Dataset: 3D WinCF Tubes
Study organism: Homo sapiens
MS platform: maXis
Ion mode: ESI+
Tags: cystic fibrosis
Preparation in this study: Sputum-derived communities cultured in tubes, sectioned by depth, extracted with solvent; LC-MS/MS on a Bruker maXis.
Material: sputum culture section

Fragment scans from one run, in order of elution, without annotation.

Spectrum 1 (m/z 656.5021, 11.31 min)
(151.076,1666) | (179.070,2524) | (180.074,1075) | (189.059,918) | (197.083,1281) | (198.100,978) | (207.067,1414) | (209.965,858) | (215.088,822) | (225.076,10000) |
(225.109,1293) | (226.084,1171) | (282.285,858) | (317.222,1160) | (365.311,881) | (382.947,785) | (489.323,773) | (545.368,1063)

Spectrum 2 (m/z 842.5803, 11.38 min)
(101.075,1312) | (176.078,1086) | (226.950,1232) | (251.096,1086) | (273.176,1329) | (291.176,1021) | (318.168,1508) | (346.171,2220) | (347.171,1978) | (365.178,1361) |
(392.688,1070) | (443.392,1118) | (782.563,1572) | (782.614,1556) | (784.590,1572) | (839.891,1167) | (840.638,1070) | (842.579,10000)

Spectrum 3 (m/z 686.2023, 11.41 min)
(147.066,2374) | (149.047,4065) | (221.083,4910) | (225.043,4185) | (225.073,2415) | (239.097,5132) | (240.096,2576) | (285.010,2576) | (299.062,2495) | (341.018,4507) |
(355.069,6519) | (357.070,2314) | (359.028,10000) | (360.028,4104) | (361.029,2474) | (429.089,7144) | (430.091,3240) | (431.087,3279)

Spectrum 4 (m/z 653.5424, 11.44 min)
(161.062,750) | (179.068,714) | (189.051,594) | (190.124,486) | (192.137,1421) | (207.064,2266) | (225.076,10000) | (226.077,923) | (236.130,474) | (243.085,1853) |
(262.102,432) | (264.123,5034) | (265.123,594) | (277.213,635) | (282.135,792) | (308.258,522) | (355.210,1385) | (651.549,480)

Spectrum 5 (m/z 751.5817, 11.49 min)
(137.131,644) | (228.139,1296) | (246.157,880) | (251.087,725) | (256.132,734) | (274.138,685) | (284.132,644) | (292.154,750) | (302.136,1809) | (320.150,10000) |
(323.009,807) | (338.158,1068) | (392.284,701) | (450.284,775) | (688.501,734) | (689.506,775) | (748.530,1223) | (749.532,815)

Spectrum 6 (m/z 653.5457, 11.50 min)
(85.104,866) | (169.089,964) | (182.153,1033) | (207.067,1774) | (220.996,964) | (225.076,10000) | (226.077,1411) | (243.102,922) | (244.085,978) | (262.115,922) |
(264.125,3254) | (300.994,866) | (306.248,908) | (317.205,908) | (337.204,1089) | (355.211,1774) | (383.253,880) | (544.366,1019)

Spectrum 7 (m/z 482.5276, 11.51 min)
(98.101,1043) | (104.016,997) | (147.016,889) | (210.050,905) | (226.249,920) | (227.275,1058) | (240.275,813) | (242.850,1058) | (254.054,828) | (254.284,4111) |
(255.285,1626) | (258.277,1610) | (282.311,2009) | (436.478,1013) | (464.522,1626) | (465.514,2208) | (480.547,8452) | (482.528,10000)

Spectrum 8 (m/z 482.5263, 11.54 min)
(87.979,695) | (147.014,684) | (162.052,717) | (191.063,586) | (254.280,2030) | (255.289,771) | (258.276,814) | (258.299,749) | (259.192,706) | (273.173,782) |
(282.313,1238) | (335.283,619) | (364.131,717) | (464.513,2085) | (465.515,955) | (466.523,619) | (480.544,5430) | (482.525,10000)

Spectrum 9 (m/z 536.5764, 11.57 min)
(85.063,934) | (88.074,1082) | (158.962,1016) | (204.990,1197) | (240.276,1262) | (254.285,1033) | (263.254,984) | (270.310,1591) | (280.269,1033) | (281.293,1049) |
(282.278,4443) | (283.172,1016) | (283.281,1164) | (299.060,2427) | (301.069,1082) | (492.102,918) | (521.544,967) | (536.574,10000)

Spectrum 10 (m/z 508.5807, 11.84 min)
(126.128,831) | (176.062,620) | (186.187,720) | (254.283,809) | (256.265,687) | (258.281,764) | (269.304,720) | (282.319,1207) | (284.298,875) | (326.343,753) |
(327.202,831) | (469.384,631) | (478.485,631) | (490.530,1174) | (492.561,1273) | (505.519,653) | (506.534,709) | (508.582,10000)

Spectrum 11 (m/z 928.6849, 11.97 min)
(186.122,3572) | (241.086,3618) | (306.173,3428) | (323.118,8906) | (341.119,6812) | (347.172,3142) | (366.125,2810) | (433.004,3286) | (453.247,2905) | (453.311,3572) |
(497.288,3047) | (525.803,2856) | (565.377,4619) | (711.233,2952) | (872.630,2856) | (925.692,3762) | (926.706,3000) | (928.686,10000)

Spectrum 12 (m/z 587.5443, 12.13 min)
(147.010,938) | (169.003,1146) | (177.069,1077) | (209.112,1042) | (216.003,1007) | (219.173,1337) | (226.949,989) | (233.024,1320) | (247.178,1042) | (297.962,1024) |
(306.317,972) | (308.306,989) | (325.319,1649) | (331.220,938) | (353.364,1042) | (584.621,1024) | (585.533,1841) | (587.541,10000)
